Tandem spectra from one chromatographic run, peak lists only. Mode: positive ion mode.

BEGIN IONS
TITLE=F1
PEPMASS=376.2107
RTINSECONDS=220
138.0510 6
188.1001 6
194.0798 13
222.0694 7
232.0933 6
279.1577 26
301.1428 6
360.2125 12
373.7007 10
376.2107 999
END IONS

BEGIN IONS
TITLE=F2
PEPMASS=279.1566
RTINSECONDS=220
187.0344 63
197.0874 60
200.0856 56
207.1571 53
212.0179 53
217.1667 65
263.1616 331
264.1980 59
277.1313 56
279.1569 999
END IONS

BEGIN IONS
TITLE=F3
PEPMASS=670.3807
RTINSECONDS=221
321.1790 34
378.1980 29
396.2108 491
397.2124 113
398.2117 20
491.2838 130
492.2874 60
509.2934 78
510.2958 33
670.3804 999
END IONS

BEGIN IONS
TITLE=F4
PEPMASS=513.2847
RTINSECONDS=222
244.1312 31
324.6646 36
335.6821 40
343.6765 34
392.2177 71
438.7327 43
441.2367 40
448.7299 35
450.7413 31
513.2836 999
END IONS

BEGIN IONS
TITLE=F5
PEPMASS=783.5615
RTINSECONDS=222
160.0466 55
363.1989 56
386.1572 58
536.0239 57
607.4448 58
763.5396 76
765.5400 58
781.3455 84
781.5412 560
783.5595 999
END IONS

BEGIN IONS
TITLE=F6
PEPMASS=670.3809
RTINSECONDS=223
321.1779 32
396.2098 460
397.2138 101
398.2145 20
447.2927 20
491.2822 171
492.2858 48
509.2927 75
510.2962 30
670.3788 999
END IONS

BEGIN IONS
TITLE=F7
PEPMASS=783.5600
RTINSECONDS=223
140.0348 71
190.0346 57
368.2262 64
390.2584 62
486.2136 80
510.2549 60
597.2836 62
763.5403 70
781.5409 999
783.5594 807
END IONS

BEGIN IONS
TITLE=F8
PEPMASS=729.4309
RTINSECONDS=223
160.1194 104
227.1299 83
279.1512 143
376.2082 999
377.2140 284
379.2224 111
398.1974 85
406.1922 85
415.1095 85
573.2745 86
END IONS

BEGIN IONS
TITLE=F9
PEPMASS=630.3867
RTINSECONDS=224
183.1161 88
194.0782 135
285.1090 99
376.2108 999
377.2052 318
416.0508 92
566.3409 93
583.2225 90
618.8726 111
630.3928 90
END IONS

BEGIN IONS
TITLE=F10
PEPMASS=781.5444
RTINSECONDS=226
175.1073 75
357.1592 75
361.1271 97
410.1576 75
482.2202 75
507.2868 75
513.2723 73
735.8033 76
759.3218 103
781.5425 999
END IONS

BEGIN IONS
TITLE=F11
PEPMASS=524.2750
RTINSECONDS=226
299.1952 569
301.1370 392
323.1423 371
335.6910 344
399.2631 559
456.2301 473
456.7244 532
521.2657 591
521.7687 849
524.2781 999
END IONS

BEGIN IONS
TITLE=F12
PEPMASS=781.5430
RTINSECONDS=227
135.0565 112
319.1585 93
391.1326 116
442.1544 120
467.2212 107
513.2880 128
524.2609 101
674.2156 103
778.4056 95
781.5450 999
END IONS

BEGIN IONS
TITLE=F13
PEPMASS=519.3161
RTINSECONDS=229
441.2409 102
450.7502 93
451.2532 104
455.7185 168
499.1980 106
512.7764 101
516.2900 943
516.7937 999
517.2909 341
517.7938 195
END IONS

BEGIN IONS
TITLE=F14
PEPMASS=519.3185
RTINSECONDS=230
299.1966 187
440.7499 93
441.2410 131
455.2247 115
455.7228 162
456.2251 119
516.2913 752
516.7936 999
517.2935 431
517.7957 92
END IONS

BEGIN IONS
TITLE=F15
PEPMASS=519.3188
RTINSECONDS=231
299.1968 72
441.2493 142
455.2236 66
455.7219 161
456.2205 99
463.2856 64
516.2907 937
516.7922 999
517.2925 532
517.7995 142
END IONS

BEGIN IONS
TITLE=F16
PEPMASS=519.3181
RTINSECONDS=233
134.0962 68
440.7349 93
450.7468 71
455.7195 267
456.2173 122
469.2940 72
516.2881 769
516.7926 999
517.2914 503
517.7978 126
END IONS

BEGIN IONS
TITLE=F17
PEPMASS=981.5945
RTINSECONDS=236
100.1105 115
233.1259 63
299.1966 497
356.2169 152
469.3021 999
519.3167 368
630.3862 307
689.4259 166
816.5202 61
856.5184 196
END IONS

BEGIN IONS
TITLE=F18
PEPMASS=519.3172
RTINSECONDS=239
440.7439 244
445.7728 77
450.7513 97
451.2430 103
455.7230 194
456.2149 129
516.2905 790
516.7918 999
517.2927 282
517.7877 146
END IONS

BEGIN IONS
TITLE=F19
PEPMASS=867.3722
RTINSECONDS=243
437.1919 109
453.1649 999
454.1697 368
455.1671 106
456.1634 44
543.2445 36
END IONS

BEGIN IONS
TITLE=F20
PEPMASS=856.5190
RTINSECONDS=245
354.9697 67
365.1778 59
408.0683 74
437.1928 999
438.1974 789
439.1978 310
494.6948 64
514.2784 70
563.2249 69
718.7033 69
END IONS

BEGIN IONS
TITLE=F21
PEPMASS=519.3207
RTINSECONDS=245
176.0726 137
373.1893 116
440.7413 131
441.2448 188
455.7252 294
456.2239 196
516.2924 999
516.7908 709
517.2952 675
517.7993 204
END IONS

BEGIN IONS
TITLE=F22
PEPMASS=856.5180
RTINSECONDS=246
254.1122 71
392.8702 69
437.1942 999
438.1953 847
439.1973 530
634.7362 108
649.2014 66
708.7019 75
804.3444 70
852.6499 67
END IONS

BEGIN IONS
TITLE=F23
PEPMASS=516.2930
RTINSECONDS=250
166.1212 111
335.1766 113
437.1923 918
438.1931 466
448.2294 108
513.2820 999
513.7860 771
514.2878 348
514.7891 249
516.2905 539
END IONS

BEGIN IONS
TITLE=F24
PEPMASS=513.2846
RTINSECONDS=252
166.1191 68
373.1801 63
392.2186 60
437.1910 335
438.1953 160
439.2291 68
447.7669 74
450.7480 73
453.1575 69
513.2805 999
END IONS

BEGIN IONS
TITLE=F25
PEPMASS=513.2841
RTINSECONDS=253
259.0982 69
299.1930 81
334.1936 63
334.6747 80
398.7121 64
437.1928 720
438.1905 118
439.2011 72
447.7369 87
513.2831 999
END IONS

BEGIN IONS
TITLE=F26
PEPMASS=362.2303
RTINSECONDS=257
133.0401 95
199.1071 98
231.0979 88
265.1143 98
276.1577 90
309.1402 100
344.2212 510
345.2234 167
354.1828 93
362.2297 999
END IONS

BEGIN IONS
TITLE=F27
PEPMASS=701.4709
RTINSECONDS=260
344.2182 241
345.2247 49
362.2298 999
363.2326 241
364.2347 49
384.2092 32
701.4642 47
END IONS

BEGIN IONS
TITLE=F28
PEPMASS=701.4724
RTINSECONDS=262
322.2346 35
344.2192 507
345.2219 87
362.2302 999
363.2325 225
364.2388 39
END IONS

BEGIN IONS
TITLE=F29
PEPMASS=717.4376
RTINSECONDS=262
160.0339 260
210.0435 201
322.2354 240
325.1051 212
360.1867 212
362.2286 225
378.2010 712
381.1399 302
549.2921 223
717.4359 999
END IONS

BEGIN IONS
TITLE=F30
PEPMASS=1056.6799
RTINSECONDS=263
381.1347 421
384.2123 874
531.2748 573
532.2795 396
549.2836 723
550.2839 269
717.4345 999
718.4362 464
723.4491 456
1056.6742 471
END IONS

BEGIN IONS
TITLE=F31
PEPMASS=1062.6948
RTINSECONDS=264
160.0332 36
362.2320 76
384.2124 999
385.2144 303
389.1227 42
719.4478 40
723.4509 476
724.4553 202
725.4532 128
745.4348 32
END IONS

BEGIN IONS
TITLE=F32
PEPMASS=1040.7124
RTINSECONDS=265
344.2192 271
345.2225 76
362.2306 999
363.2339 195
701.4712 377
702.4739 156
703.4748 35
END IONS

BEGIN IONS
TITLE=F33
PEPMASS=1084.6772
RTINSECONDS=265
160.0316 135
344.2194 150
362.2268 706
363.2293 161
384.2079 486
739.4204 168
742.4221 132
743.4109 133
745.4345 999
746.4427 775
END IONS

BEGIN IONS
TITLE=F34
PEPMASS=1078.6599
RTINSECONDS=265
362.2308 780
384.2165 402
402.1631 238
723.4471 254
737.3979 250
739.4200 979
740.4177 640
745.4324 999
746.4380 377
1078.6617 297
END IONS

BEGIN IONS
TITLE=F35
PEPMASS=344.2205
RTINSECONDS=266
95.0871 50
114.0555 104
115.0593 60
116.0756 38
267.2157 46
322.2373 108
323.2403 660
324.2429 999
325.2417 104
344.2191 248
END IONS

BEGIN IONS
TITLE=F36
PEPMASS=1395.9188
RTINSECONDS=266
384.2120 539
549.2834 363
699.4207 126
717.4337 999
718.4376 696
719.4384 140
723.4529 253
724.4532 170
1056.6785 502
1057.6812 280
END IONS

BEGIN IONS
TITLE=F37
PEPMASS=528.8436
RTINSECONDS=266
179.1769 59
210.0436 106
228.0521 59
246.0640 59
322.2373 999
323.2413 241
325.1066 84
340.2474 59
360.1822 115
378.1945 64
END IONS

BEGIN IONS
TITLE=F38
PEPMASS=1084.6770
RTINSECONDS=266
345.2223 88
362.2317 323
363.2380 89
384.2099 139
701.4641 123
740.4131 215
741.4224 123
745.4324 999
746.4396 535
747.4349 142
END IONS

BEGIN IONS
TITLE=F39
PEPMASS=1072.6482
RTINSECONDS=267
344.2187 283
362.2281 999
363.2303 287
384.2115 487
547.2433 459
701.4683 289
732.3951 289
733.4048 735
739.4210 385
745.4315 446
END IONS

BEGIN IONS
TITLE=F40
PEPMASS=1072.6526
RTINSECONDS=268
344.2169 200
362.2291 898
384.2077 239
400.1812 184
547.2431 432
701.4635 201
733.4030 999
734.4070 248
739.4194 239
745.4227 253
END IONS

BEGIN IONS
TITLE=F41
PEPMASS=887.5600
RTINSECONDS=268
322.2347 999
344.2161 393
362.2256 845
529.8041 292
550.2971 323
717.4366 463
718.4316 437
739.4150 463
740.4308 273
745.4343 290
END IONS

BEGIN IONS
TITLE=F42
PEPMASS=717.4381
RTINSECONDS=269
322.2370 166
360.1836 290
362.2291 151
376.2114 171
378.2014 999
379.2037 344
380.2045 118
531.2665 115
549.2779 114
717.4301 488
END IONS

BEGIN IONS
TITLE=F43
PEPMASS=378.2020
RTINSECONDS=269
138.0198 216
224.1295 163
322.2360 700
341.2095 999
341.7096 766
342.2121 171
350.2130 503
350.7129 197
360.1816 379
361.7220 184
END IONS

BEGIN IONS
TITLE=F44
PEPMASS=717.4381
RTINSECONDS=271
210.0417 86
228.0520 87
360.1850 160
376.2063 86
378.2011 999
379.2055 174
380.2009 103
547.8195 95
549.2833 123
717.4324 400
END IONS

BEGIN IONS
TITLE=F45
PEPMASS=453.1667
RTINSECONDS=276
160.0329 178
216.0632 93
297.1230 96
322.2408 91
352.1662 106
384.2061 200
385.2126 173
410.2067 173
422.7191 93
453.1663 999
END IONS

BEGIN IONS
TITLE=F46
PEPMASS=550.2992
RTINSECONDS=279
310.1205 145
322.1768 139
364.2014 130
384.2116 143
421.4148 132
437.1908 178
443.0918 161
527.2950 130
543.7742 141
550.2967 999
END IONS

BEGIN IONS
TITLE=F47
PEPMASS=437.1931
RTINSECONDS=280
311.2052 46
320.0591 44
350.8239 44
350.9059 45
360.2110 46
362.2282 449
363.2313 60
414.1706 85
425.1708 49
437.1928 999
END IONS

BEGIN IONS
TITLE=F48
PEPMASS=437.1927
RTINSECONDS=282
242.9308 52
306.3544 54
344.2182 59
345.2396 56
355.8783 52
358.8883 63
360.2245 75
362.2281 126
378.7044 49
437.1949 999
END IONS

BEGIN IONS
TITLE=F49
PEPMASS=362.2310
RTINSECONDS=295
164.0361 23
189.1637 20
194.0799 31
265.1750 23
316.2250 21
344.2193 568
345.2233 169
346.2245 39
347.2393 28
362.2314 999
END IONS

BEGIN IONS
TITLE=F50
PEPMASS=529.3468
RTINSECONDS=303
119.0073 63
149.1302 72
269.1606 67
284.1447 54
287.1583 999
288.1607 243
289.1643 62
384.7970 52
510.3080 159
511.3279 55
END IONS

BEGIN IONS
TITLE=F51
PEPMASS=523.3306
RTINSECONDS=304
174.0681 118
178.0558 103
204.1511 103
265.1775 999
266.1805 269
276.1602 117
279.1896 113
281.1443 122
299.1468 155
520.3929 101
END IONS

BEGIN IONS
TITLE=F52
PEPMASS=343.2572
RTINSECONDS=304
147.0591 80
190.0756 85
196.0711 96
203.1802 181
230.0516 80
265.1765 999
266.1780 101
322.2373 307
323.2379 713
324.2361 88
END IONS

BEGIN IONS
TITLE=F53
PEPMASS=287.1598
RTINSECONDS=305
119.0078 122
130.0451 100
193.0537 158
203.0555 131
215.1181 109
221.0863 95
225.1218 99
243.0896 216
281.1415 253
287.1583 999
END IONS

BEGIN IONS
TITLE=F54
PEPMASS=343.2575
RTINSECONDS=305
114.0616 150
207.1711 106
230.1213 86
247.1649 153
265.1775 999
266.1792 214
299.1435 109
322.2369 98
323.2397 767
324.2425 112
END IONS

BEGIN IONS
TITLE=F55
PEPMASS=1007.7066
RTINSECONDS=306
263.1297 198
281.1423 461
293.1771 313
299.1520 652
311.1894 232
317.1620 234
355.1798 205
523.3267 261
765.5163 999
766.5189 487
END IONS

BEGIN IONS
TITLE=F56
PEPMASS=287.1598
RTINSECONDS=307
109.8583 70
119.0071 79
181.0777 77
186.0446 66
194.0837 72
197.0982 63
207.0740 114
225.0809 91
231.0889 80
287.1585 999
END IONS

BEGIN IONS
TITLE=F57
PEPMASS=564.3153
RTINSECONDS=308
194.0750 80
308.1471 191
319.2276 70
378.2222 164
379.2256 107
449.2843 68
450.1739 148
492.2893 166
493.2910 109
564.3121 999
END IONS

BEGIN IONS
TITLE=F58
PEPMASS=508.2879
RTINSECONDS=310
203.1747 146
260.0928 115
265.1785 999
266.1792 232
272.1572 102
278.0998 290
279.0960 110
392.1666 529
393.1735 96
508.2866 549
END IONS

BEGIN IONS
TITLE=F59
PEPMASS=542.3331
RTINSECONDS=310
167.1453 296
292.2278 215
302.1600 138
320.2207 105
506.3106 156
507.3197 119
524.3206 999
525.3246 317
526.3210 166
527.3030 109
END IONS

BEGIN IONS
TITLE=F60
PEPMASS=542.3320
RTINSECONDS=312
114.0538 143
205.1541 149
302.1593 112
410.1831 99
506.3086 233
508.3132 100
510.3130 94
524.3223 999
525.3257 299
526.2963 98
END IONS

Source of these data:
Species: Cyanobacteria
Mass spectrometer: maXis
Preparation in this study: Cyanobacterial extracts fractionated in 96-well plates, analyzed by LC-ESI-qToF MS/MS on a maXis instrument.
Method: LC-ESI-qToF MS/MS, maXis
Project: Cyanobacteria
